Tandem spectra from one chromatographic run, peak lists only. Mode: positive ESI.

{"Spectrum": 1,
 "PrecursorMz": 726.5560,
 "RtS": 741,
 "masses": [105.074, 123.123, 129.052, 135.117, 148.122, 183.113, 184.073, 201.121, 203.180, 204.179, 207.116, 266.288, 269.295, 277.174, 279.267, 284.301, 307.305, 335.268, 339.286, 345.344, 361.276, 362.275, 364.262, 390.277, 438.289, 542.494, 543.501, 583.510, 627.532, 666.484, 667.492, 668.404, 668.493, 670.622, 682.487, 726.547],
 "heights": [15, 13, 16, 21, 13, 12, 16, 15, 20, 13, 18, 20, 12, 12, 14, 12, 13, 14, 45, 13, 100, 39, 53, 19, 21, 46, 16, 16, 19, 70, 25, 13, 13, 14, 14, 34]}

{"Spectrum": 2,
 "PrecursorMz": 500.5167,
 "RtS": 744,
 "masses": [119.084, 124.079, 135.117, 153.156, 163.111, 167.157, 198.116, 201.081, 233.097, 254.285, 255.283, 256.295, 271.114, 283.312, 286.301, 316.187, 319.209, 337.297, 363.362, 366.814, 367.401, 373.234, 389.326, 409.465, 442.313, 447.895, 453.359, 455.350, 457.283, 465.519, 479.557, 497.545, 498.423, 498.502, 498.547, 500.516],
 "heights": [5, 5, 5, 5, 6, 4, 5, 5, 6, 7, 5, 5, 4, 4, 4, 5, 5, 4, 4, 5, 4, 4, 5, 5, 6, 5, 4, 4, 4, 5, 4, 14, 5, 5, 11, 100]}

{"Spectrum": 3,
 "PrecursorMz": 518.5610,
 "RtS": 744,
 "masses": [123.115, 139.086, 150.063, 151.085, 166.097, 188.079, 190.096, 209.109, 231.092, 236.206, 247.091, 254.222, 256.263, 267.155, 267.272, 270.316, 271.045, 282.313, 297.203, 313.130, 404.964, 428.744, 434.215, 468.767, 473.392, 473.547, 479.257, 483.400, 490.259, 503.494, 516.451, 516.546, 518.568],
 "heights": [17, 16, 12, 14, 21, 11, 12, 17, 11, 11, 12, 15, 14, 18, 22, 21, 14, 14, 15, 16, 12, 20, 17, 12, 16, 11, 14, 12, 16, 20, 13, 21, 100]}

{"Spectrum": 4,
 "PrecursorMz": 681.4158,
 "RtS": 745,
 "masses": [145.129, 147.095, 172.091, 175.095, 175.113, 177.179, 178.133, 189.161, 199.135, 237.264, 255.139, 266.285, 279.281, 281.298, 282.316, 292.237, 315.180, 323.059, 325.102, 326.081, 342.368, 358.836, 381.135, 382.142, 383.129, 401.208, 436.188, 437.203, 446.360, 465.244, 467.549, 550.580, 551.598, 677.823, 679.034, 681.417],
 "heights": [12, 11, 13, 11, 14, 11, 10, 12, 14, 11, 11, 11, 12, 11, 20, 11, 11, 13, 19, 11, 11, 11, 35, 11, 11, 16, 12, 11, 12, 11, 12, 18, 12, 11, 10, 100]}

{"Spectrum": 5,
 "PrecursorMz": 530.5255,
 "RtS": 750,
 "masses": [124.090, 139.097, 150.104, 153.088, 155.113, 165.092, 166.095, 177.105, 187.080, 210.073, 217.103, 221.142, 227.268, 231.120, 250.147, 268.302, 282.166, 289.100, 297.100, 302.206, 321.226, 333.268, 349.195, 360.714, 365.305, 384.057, 426.463, 483.378, 485.364, 487.376, 489.459, 506.993, 513.476, 527.425, 528.570, 530.522],
 "heights": [8, 8, 7, 10, 9, 8, 8, 7, 7, 7, 8, 7, 7, 9, 7, 8, 8, 9, 7, 8, 8, 10, 10, 8, 8, 9, 8, 8, 7, 7, 7, 7, 9, 9, 8, 100]}

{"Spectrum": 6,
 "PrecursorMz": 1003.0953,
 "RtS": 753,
 "masses": [466.500, 466.529, 467.501, 468.512, 494.563, 495.566, 496.538, 497.545, 536.575, 537.581, 538.589, 539.592],
 "heights": [25, 19, 6, 7, 100, 29, 12, 4, 18, 9, 9, 6]}

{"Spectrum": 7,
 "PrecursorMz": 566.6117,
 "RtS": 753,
 "masses": [226.250, 228.957, 240.261, 254.283, 255.282, 256.259, 267.252, 268.159, 268.299, 270.312, 282.313, 283.270, 283.320, 284.294, 286.203, 287.253, 308.286, 334.876, 353.400, 423.216, 430.316, 436.478, 464.516, 473.381, 478.527, 479.531, 508.590, 510.557, 511.364, 511.568, 520.575, 522.587, 548.577, 549.573, 564.568, 564.639],
 "heights": [11, 9, 11, 36, 16, 10, 12, 12, 23, 9, 100, 11, 21, 18, 11, 10, 10, 10, 10, 13, 10, 13, 23, 9, 13, 12, 10, 22, 11, 15, 32, 10, 10, 10, 16, 13]}

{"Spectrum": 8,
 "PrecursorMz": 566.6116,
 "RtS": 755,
 "masses": [111.120, 124.088, 149.018, 168.035, 175.098, 226.953, 227.253, 240.265, 242.247, 242.297, 254.281, 258.265, 266.282, 268.299, 269.303, 282.278, 282.313, 283.317, 284.294, 294.369, 324.356, 328.329, 343.207, 403.382, 422.474, 464.520, 466.534, 478.578, 482.521, 483.518, 510.564, 511.551, 520.574, 550.553, 564.623, 564.644],
 "heights": [10, 10, 10, 13, 11, 14, 10, 24, 9, 10, 51, 10, 17, 25, 10, 10, 100, 25, 44, 10, 14, 12, 12, 10, 10, 14, 17, 11, 12, 10, 13, 20, 46, 12, 21, 21]}

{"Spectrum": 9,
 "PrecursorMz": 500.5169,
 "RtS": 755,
 "masses": [124.110, 198.228, 217.155, 233.091, 240.256, 243.288, 245.267, 254.281, 258.292, 279.079, 279.160, 282.319, 287.304, 291.263, 300.188, 302.358, 313.165, 333.282, 339.289, 340.286, 344.177, 372.286, 409.453, 455.877, 479.534, 480.533, 480.572, 484.585, 485.662, 495.352, 497.558, 497.608, 498.307, 498.552, 498.968, 500.516],
 "heights": [12, 10, 14, 9, 13, 9, 9, 13, 11, 11, 14, 12, 10, 13, 10, 9, 14, 15, 12, 9, 9, 12, 10, 11, 19, 11, 11, 10, 13, 11, 15, 11, 10, 37, 15, 100]}

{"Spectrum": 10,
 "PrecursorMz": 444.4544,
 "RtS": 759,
 "masses": [101.000, 113.067, 131.113, 132.100, 133.084, 134.072, 136.084, 137.057, 137.088, 165.115, 166.095, 190.041, 202.216, 227.256, 255.060, 265.100, 275.181, 284.877, 299.813, 307.186, 323.335, 329.245, 345.181, 357.190, 373.976, 374.218, 400.262, 411.148, 425.450, 426.488, 429.947, 432.502, 441.474, 442.230, 442.334, 444.456],
 "heights": [7, 5, 5, 4, 6, 6, 3, 5, 5, 5, 5, 5, 3, 7, 4, 3, 5, 3, 3, 3, 5, 5, 3, 6, 3, 3, 4, 3, 3, 4, 4, 3, 5, 4, 3, 100]}

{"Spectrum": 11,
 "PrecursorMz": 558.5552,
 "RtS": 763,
 "masses": [111.118, 123.080, 124.089, 125.087, 134.021, 135.112, 149.131, 158.959, 179.025, 201.061, 204.083, 226.109, 226.253, 234.090, 277.176, 278.216, 284.330, 298.293, 316.190, 341.192, 351.185, 355.189, 390.680, 393.372, 420.413, 427.128, 428.488, 459.435, 468.482, 483.526, 493.504, 505.530, 515.432, 555.620, 556.473, 558.552],
 "heights": [8, 8, 17, 8, 9, 7, 8, 7, 8, 6, 10, 10, 6, 10, 8, 6, 7, 8, 8, 7, 7, 9, 6, 7, 8, 8, 7, 8, 6, 6, 7, 7, 6, 8, 9, 100]}

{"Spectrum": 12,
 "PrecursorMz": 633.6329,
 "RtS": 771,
 "masses": [94.074, 107.088, 124.090, 141.033, 148.087, 149.144, 223.095, 230.142, 254.276, 266.224, 266.283, 268.260, 268.298, 269.302, 284.291, 286.309, 287.313, 291.189, 294.219, 303.158, 349.337, 366.375, 367.394, 494.560, 510.567, 512.561, 536.579, 537.588, 566.260, 613.634, 614.624, 615.625, 616.639, 617.640, 621.091, 630.621],
 "heights": [10, 9, 10, 10, 8, 11, 9, 10, 10, 8, 33, 10, 100, 37, 28, 27, 21, 9, 10, 9, 14, 20, 10, 10, 19, 13, 9, 9, 9, 9, 24, 21, 19, 11, 9, 9]}

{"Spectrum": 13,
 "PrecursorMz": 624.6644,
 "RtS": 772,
 "masses": [123.080, 128.148, 153.014, 167.096, 172.120, 212.239, 236.233, 252.268, 254.281, 264.267, 265.272, 266.268, 276.062, 282.282, 282.313, 283.282, 283.336, 297.328, 335.248, 340.357, 353.383, 356.352, 468.509, 487.403, 493.556, 507.696, 510.546, 511.564, 520.573, 522.596, 523.602, 606.603, 608.685, 622.029, 622.236, 624.659],
 "heights": [7, 8, 8, 7, 7, 7, 13, 17, 13, 100, 20, 7, 7, 19, 38, 8, 8, 11, 7, 7, 7, 8, 8, 7, 11, 9, 9, 13, 10, 11, 10, 7, 7, 14, 8, 9]}

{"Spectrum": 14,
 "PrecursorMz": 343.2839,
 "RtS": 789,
 "masses": [95.073, 124.088, 124.999, 125.837, 148.938, 164.919, 184.073, 185.079, 185.956, 191.885, 193.057, 201.059, 204.928, 205.999, 224.174, 226.957, 244.104, 246.186, 248.212, 260.200, 261.111, 264.267, 265.242, 265.270, 266.811, 273.105, 285.163, 286.070, 296.293, 299.156, 301.137, 302.141, 325.308, 333.254, 341.149, 341.252],
 "heights": [11, 7, 10, 5, 5, 5, 100, 7, 6, 5, 8, 8, 10, 8, 7, 6, 7, 8, 6, 9, 13, 47, 10, 18, 5, 7, 8, 11, 7, 7, 5, 7, 7, 12, 7, 8]}

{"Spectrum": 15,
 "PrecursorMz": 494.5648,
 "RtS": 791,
 "masses": [51.079, 90.976, 124.085, 165.992, 173.050, 176.064, 184.071, 200.017, 214.000, 223.065, 232.115, 242.285, 243.289, 254.295, 255.133, 258.177, 262.108, 270.313, 271.323, 297.957, 302.369, 310.963, 322.684, 342.100, 348.312, 380.927, 397.376, 402.181, 442.534, 446.352, 477.192, 478.000, 478.531, 492.282, 492.555, 494.564],
 "heights": [2, 3, 2, 2, 2, 3, 2, 2, 2, 2, 2, 5, 2, 2, 2, 2, 3, 5, 3, 2, 2, 2, 2, 2, 3, 2, 2, 2, 2, 2, 2, 2, 2, 2, 3, 100]}

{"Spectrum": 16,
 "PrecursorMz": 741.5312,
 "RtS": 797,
 "masses": [147.116, 162.954, 164.075, 165.166, 168.068, 175.106, 184.072, 185.076, 321.243, 337.271, 478.324, 559.464, 560.471, 601.518, 602.517, 603.533, 682.468, 683.459, 683.516, 684.527, 725.562],
 "heights": [4, 19, 4, 4, 6, 4, 100, 13, 4, 6, 5, 5, 4, 9, 7, 10, 12, 8, 5, 8, 4]}

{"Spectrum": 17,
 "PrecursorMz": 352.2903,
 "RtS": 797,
 "masses": [104.112, 121.100, 124.999, 129.977, 150.070, 176.072, 182.994, 183.164, 184.072, 185.079, 186.071, 188.843, 194.193, 200.935, 208.207, 223.852, 224.165, 229.178, 230.137, 232.927, 237.929, 250.997, 255.301, 256.265, 257.191, 262.246, 264.266, 265.273, 266.977, 280.099, 286.904, 290.870, 297.155, 305.001, 314.848, 326.714],
 "heights": [7, 5, 22, 5, 6, 5, 5, 6, 100, 6, 6, 6, 4, 5, 6, 8, 7, 6, 14, 5, 4, 5, 4, 5, 5, 4, 91, 19, 4, 5, 4, 5, 5, 5, 7, 5]}

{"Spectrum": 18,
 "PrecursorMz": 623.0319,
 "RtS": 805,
 "masses": [229.084, 232.925, 265.141, 268.072, 268.987, 281.178, 296.857, 300.912, 306.113, 312.008, 320.951, 333.242, 334.019, 377.961, 388.005, 413.995, 416.992, 427.227, 431.812, 435.931, 438.829, 441.891, 442.777, 443.815, 444.816, 477.987, 501.404, 506.818, 540.996, 547.870, 550.124, 563.879, 579.831, 604.812, 605.154, 623.025],
 "heights": [34, 32, 37, 31, 28, 25, 30, 31, 25, 26, 30, 26, 33, 29, 22, 23, 28, 27, 26, 32, 23, 26, 28, 27, 29, 24, 37, 29, 24, 31, 29, 25, 32, 24, 24, 100]}

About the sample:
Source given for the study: Pseudomonas aeruginosa group
MS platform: maXis
Sample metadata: health: cystic fibrosis; material: sputum (uncultured)
Title: WinCF pH Experiments
MassIVE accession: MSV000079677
